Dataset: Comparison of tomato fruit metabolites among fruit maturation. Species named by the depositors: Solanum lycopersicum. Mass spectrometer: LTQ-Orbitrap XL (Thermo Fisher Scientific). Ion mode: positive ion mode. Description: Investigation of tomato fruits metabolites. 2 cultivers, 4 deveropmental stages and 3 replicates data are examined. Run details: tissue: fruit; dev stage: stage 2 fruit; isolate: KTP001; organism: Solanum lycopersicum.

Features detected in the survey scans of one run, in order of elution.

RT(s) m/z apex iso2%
1568 198.515 3.5e4 -
1568 680.034 3.3e4 -
1569 115.075 6.4e4 -
1569 555.260 4.6e4 -
1571 577.872 5.4e4 -
1571 577.914 3.4e4 -
1573 578.010 3.9e4 -
1575 199.323 4.8e4 -
1579 679.166 3.9e4 -
1581 696.192 9.4e4 -
1583 235.184 7.4e4 -
1583 199.327 6.8e4 -
1585 578.093 4.2e4 -
1585 171.138 3.2e4 -
1589 578.131 3.2e4 -
1591 578.119 3.7e4 -
1592 523.254 9.1e4 -
1592 199.330 6.8e4 -
1592 275.200 5.8e4 -
1598 216.196 7.2e4 -
1598 199.331 5.5e4 -
1602 199.333 7.3e4 -
1606 199.180 9.3e4 -
1606 246.170 3.5e4 -
1611 903.495 8.1e4 -
1611 327.101 5.5e4 -
1611 577.914 3.8e4 -
1611 241.143 3.7e4 -
1613 235.176 7.1e4 -
1613 578.006 5.4e4 -
1613 327.116 4.7e4 -
1613 320.207 4.4e4 -
1613 577.869 3.7e4 -
1615 167.013 7.5e4 -
1623 346.222 6.7e4 -
1623 235.175 3.8e4 -
1628 578.102 3.9e4 -
1628 578.074 3.7e4 -
1634 199.337 7.1e4 -
1634 327.105 6.7e4 -
1634 578.151 3.5e4 -
1636 578.127 3.6e4 -
1638 661.287 8.6e4 -
1643 523.254 1.4e5 -
1643 541.264 1.2e5 -
1643 436.342 4.3e4 -
1645 275.201 8.4e4 -
1645 558.291 6.9e4 -
1645 327.088 3.4e4 -
1647 787.307 5.8e4 -
1650 807.345 1.6e5 13
1650 645.292 1.4e5 9
1652 327.113 5.5e4 -
1652 199.330 5.4e4 -
1655 273.090 5.0e4 -
1655 273.060 4.1e4 -
1655 147.044 3.8e4 -
1655 153.018 3.6e4 -
1655 190.059 3.6e4 -
1657 368.022 7.7e4 -
1657 753.406 7.3e4 -
1657 235.175 5.1e4 -
1657 569.102 5.1e4 -
1657 357.028 4.2e4 -
1658 273.070 8.3e4 -
1658 273.087 3.8e4 -
1660 190.063 3.7e4 -
1660 190.044 3.2e4 -
1661 578.152 4.9e4 -
1664 390.249 4.0e4 -
1666 645.292 6.4e4 -
1666 327.109 5.1e4 -
1670 578.135 3.4e4 -
1672 199.337 5.5e4 -
1674 352.233 4.7e4 -
1679 327.112 4.9e4 -
1679 542.260 4.5e4 -
1679 327.105 3.5e4 -
1681 235.176 6.3e4 -
1681 577.984 4.1e4 -
1683 578.306 3.3e4 -
1685 327.116 5.2e4 -
1688 436.342 4.3e4 -
1688 316.212 3.9e4 -
1690 199.338 6.4e4 -
1694 602.310 4.9e4 -
1694 235.186 4.8e4 -
1696 327.099 4.3e4 -
1702 327.107 4.5e4 -
1707 214.180 1.7e5 -
1707 199.343 4.6e4 -
1709 376.233 4.3e4 -
1711 408.259 3.8e4 -
1715 578.190 3.8e4 -
1717 818.412 3.8e4 -
1717 348.238 3.4e4 -
1717 578.226 3.2e4 -
1721 577.955 3.7e4 -
1721 578.104 3.6e4 -
1728 578.314 3.8e4 -
1730 327.066 4.4e4 -
1738 288.180 5.8e4 -
1740 125.986 1.1e5 -
1740 235.176 6.4e4 -
1740 332.207 5.3e4 -
1740 578.006 4.0e4 -
1740 578.068 3.6e4 -
1740 360.238 3.3e4 -
1741 327.089 5.2e4 -
1747 577.910 3.2e4 -
1749 235.184 7.6e4 -
1751 577.969 3.2e4 -
1753 235.177 5.4e4 -
1753 577.826 3.7e4 -
1762 235.186 4.4e4 -
1766 578.162 4.3e4 -
1766 578.143 3.4e4 -
1766 578.191 3.2e4 -
1768 327.112 5.9e4 -
1770 578.251 3.3e4 -
1772 327.118 5.1e4 -
1772 199.329 3.2e4 -
1774 199.334 7.0e4 -
1774 578.287 3.9e4 -
1778 643.276 4.5e4 -
1780 289.248 3.4e4 -
1782 327.098 6.5e4 -
1785 327.091 5.8e4 -
1785 578.400 4.0e4 -
1789 199.332 5.7e4 -
1793 327.105 6.6e4 -
1793 235.177 6.2e4 -
1797 577.977 3.4e4 -
1799 199.336 6.0e4 -
1801 578.202 3.2e4 -
1806 327.118 5.2e4 -
1812 173.154 1.3e5 -
1812 115.112 5.5e4 -
1816 266.233 1.1e5 -
1816 199.337 6.5e4 -
1816 295.267 4.5e4 -
1816 578.177 3.7e4 -
1816 578.296 3.5e4 -
1823 578.231 3.2e4 -
1825 141.959 1.1e5 -
1825 556.275 4.4e4 -
1825 235.169 3.6e4 -
1827 182.985 8.9e4 -
1827 199.338 6.1e4 -
1827 235.175 5.3e4 -
1829 327.113 5.3e4 -
1833 327.109 5.9e4 -
1839 199.334 5.9e4 -
1841 199.332 5.4e4 -
1841 404.264 3.5e4 -
1842 223.064 4.6e4 -
1844 645.292 2.4e5 -
1844 578.157 3.3e4 -
1860 327.116 4.3e4 -
1860 235.175 4.0e4 -
1863 327.121 6.7e4 -
1869 577.910 3.5e4 -
1875 578.105 3.8e4 -
1880 577.837 4.5e4 -
1882 199.336 7.8e4 -
1882 807.345 5.5e4 -
1882 577.962 5.4e4 -
1882 577.879 4.0e4 -
1884 235.184 6.5e4 -
1884 578.092 4.3e4 -
1884 235.176 4.3e4 -
1886 1093.237 2.0e5 -
1886 1092.987 1.4e5 -
1886 1093.738 1.1e5 -
1886 611.287 1.1e5 -
1886 199.332 9.3e4 -
1886 327.134 7.0e4 -
1886 1092.735 6.9e4 -
1886 578.057 5.0e4 -
1886 578.038 4.7e4 -
1886 818.914 4.3e4 -
1886 578.069 3.2e4 -
1888 578.305 5.5e4 -
1888 195.085 3.8e4 -
1888 834.408 3.6e4 -
1890 578.242 5.1e4 -
1890 578.277 4.8e4 -
1892 327.116 5.9e4 -
1892 818.413 5.5e4 -
1894 1119.726 4.1e4 -
1894 1102.699 3.3e4 -
1895 578.172 4.3e4 -
1895 578.206 3.5e4 -
1897 199.330 6.9e4 -
1897 130.008 4.0e4 -
1897 578.317 3.7e4 -
1899 327.106 5.5e4 -
1899 577.993 4.3e4 -
1899 578.128 3.9e4 -
1899 578.157 3.5e4 -
1901 201.008 4.0e4 -
1901 578.011 4.0e4 -
1903 1118.723 5.6e4 -
1903 327.097 5.5e4 -
1905 578.288 4.1e4 -
1907 578.138 4.2e4 -
1907 578.213 3.8e4 -
1909 235.185 5.2e4 -
1909 327.101 3.9e4 -
1909 578.251 3.5e4 -
1911 235.175 5.7e4 -
1912 578.050 4.4e4 -
1914 113.060 5.8e4 -
1916 199.333 7.4e4 -
1916 236.178 4.5e4 -
1918 302.196 4.0e4 -
1918 327.136 3.7e4 -
1918 235.170 3.3e4 -
1920 577.920 3.7e4 -
1924 577.977 3.4e4 -
1931 199.335 6.4e4 -
1933 578.115 4.0e4 -
1933 578.098 3.2e4 -
1935 577.988 3.5e4 -
1941 578.043 4.0e4 -
1943 327.140 4.4e4 -
1945 199.337 5.4e4 -
1950 199.330 5.9e4 -
1950 578.240 3.6e4 -
1952 327.144 4.4e4 -
1954 578.127 3.7e4 -
1956 578.326 3.2e4 -
1956 578.483 3.2e4 -
1960 304.175 4.2e4 -
1962 578.185 3.7e4 -
1967 273.254 9.5e4 -
1973 193.159 4.8e4 -
1973 211.169 4.7e4 -
1974 235.184 5.9e4 -
1974 190.055 3.7e4 -
1974 578.137 3.3e4 -
1976 175.148 4.8e4 -
1976 327.162 3.9e4 -
1978 235.176 4.7e4 -
1980 199.333 6.7e4 -
1980 260.222 3.3e4 -
1980 190.066 3.2e4 -
1982 578.072 3.3e4 -
1984 327.155 4.0e4 -
1987 235.174 3.6e4 -
1989 436.342 3.3e4 -
1991 625.255 3.9e4 -
1993 578.297 3.7e4 -
1995 199.335 6.4e4 -
1997 327.131 5.5e4 -
2001 578.014 3.9e4 -
2004 199.337 6.2e4 -
2004 327.137 5.5e4 -
2004 578.215 4.0e4 -
2012 578.091 3.2e4 -
2016 199.338 6.6e4 -
2016 578.193 3.8e4 -
2018 235.175 4.9e4 -
2018 578.027 3.3e4 -
2018 577.916 3.2e4 -
2026 577.373 5.1e4 -
2026 327.138 4.1e4 -
2029 578.329 3.3e4 -
2033 578.185 4.5e4 -
2033 327.143 4.4e4 -
2033 235.175 3.5e4 -
2035 199.339 7.0e4 -
2044 219.187 4.7e4 -
2044 294.243 3.2e4 -
2052 578.205 4.0e4 -
2054 327.151 6.5e4 -
2054 578.131 3.6e4 -
2054 301.165 3.5e4 -
2056 235.174 4.7e4 -
2056 578.275 4.2e4 -
2056 578.241 3.4e4 -
2059 578.156 4.5e4 -
2065 327.154 5.0e4 -
2065 378.044 3.4e4 -
2066 364.233 4.5e4 -
2066 253.081 3.7e4 -
2066 190.045 3.5e4 -
2066 190.067 3.4e4 -
2066 190.070 3.2e4 -
2068 190.061 3.5e4 -
2071 327.134 4.8e4 -
2071 190.054 3.6e4 -
2071 578.144 3.5e4 -
2075 578.289 3.4e4 -
2076 578.064 5.0e4 -
2076 190.059 3.9e4 -
2078 327.141 6.2e4 -
2087 578.266 3.3e4 -
2091 327.126 4.7e4 -
2093 235.184 7.6e4 -
2093 578.376 3.9e4 -
2093 198.533 3.5e4 -
2095 327.135 6.0e4 -
2095 578.428 4.5e4 -
2098 301.285 7.3e4 -
2098 199.341 6.8e4 -
2102 327.144 4.2e4 -
2104 578.298 3.4e4 -
2108 578.364 4.2e4 -
2115 199.335 3.8e4 -
2117 199.339 8.1e4 -
2117 578.417 3.2e4 -
2119 327.136 5.8e4 -
2121 235.184 6.8e4 -
2121 476.285 4.1e4 -
2125 198.530 3.4e4 -
2127 578.341 3.8e4 -
2130 409.162 4.2e4 -
2130 578.236 3.9e4 -
2132 434.245 6.3e4 -
2132 235.187 5.6e4 -
2132 327.120 4.4e4 -
2132 267.123 4.1e4 -
2134 105.070 1.4e5 -
2134 474.249 8.4e4 -
2134 369.170 4.4e4 -
2134 790.380 3.3e4 -
2136 165.076 4.3e4 -
2136 578.401 3.9e4 -
2136 578.320 3.3e4 -
2136 190.057 3.2e4 -
2137 235.185 7.1e4 -
2137 281.102 5.8e4 -
2137 418.222 5.7e4 -
2139 762.211 1.2e5 95
2139 327.138 4.5e4 -
2139 766.204 3.4e4 -
2141 578.266 3.4e4 -
2143 199.341 7.1e4 -
2145 235.176 5.6e4 -
2145 235.175 4.9e4 -
2150 578.255 3.2e4 -
2152 578.207 3.9e4 -
2154 327.113 4.3e4 -
2160 811.418 5.5e4 -
2160 578.461 3.8e4 -
2165 327.130 5.2e4 -
2165 578.389 3.9e4 -
2165 578.440 3.4e4 -
2171 255.195 4.3e4 -
2173 199.341 7.8e4 -
2173 327.123 6.1e4 -
2173 578.429 3.2e4 -
2177 127.039 1.7e5 -
2179 327.118 6.9e4 -
2179 578.488 3.6e4 -
2182 327.111 5.8e4 -
2190 288.253 4.2e4 -
2192 327.124 6.0e4 -
2192 578.596 3.6e4 -
2192 578.614 3.6e4 -
2194 199.339 7.7e4 -
2194 327.120 4.9e4 -
2197 327.137 3.3e4 -
2205 390.249 4.3e4 -
2205 578.263 3.3e4 -
2205 578.356 3.3e4 -
2207 404.264 4.2e4 -
2209 578.481 3.7e4 -
2211 578.304 3.5e4 -
2214 578.232 4.0e4 -
2214 108.044 3.8e4 -
2218 578.452 3.3e4 -
2220 235.184 8.4e4 -
2220 235.176 6.4e4 -
2220 327.137 3.9e4 -
2222 199.332 5.9e4 -
2224 327.142 4.3e4 -
2229 578.243 3.9e4 -
2237 583.255 3.7e4 -
2239 199.336 7.0e4 -
2239 327.126 6.5e4 -
2241 578.279 3.3e4 -
2248 239.164 3.4e4 -
2250 124.039 3.9e4 -
2250 578.246 3.2e4 -
2252 199.338 7.2e4 -
2254 327.135 3.6e4 -
2258 578.175 3.3e4 -
2259 327.121 6.9e4 -
2259 199.340 6.4e4 -
2259 578.259 3.5e4 -
2263 253.143 3.5e4 -
2263 578.296 3.2e4 -
2265 578.421 4.3e4 -
2269 327.146 4.1e4 -
2269 578.190 3.9e4 -
2269 199.332 3.5e4 -
2271 235.176 6.0e4 -
2271 235.186 5.1e4 -
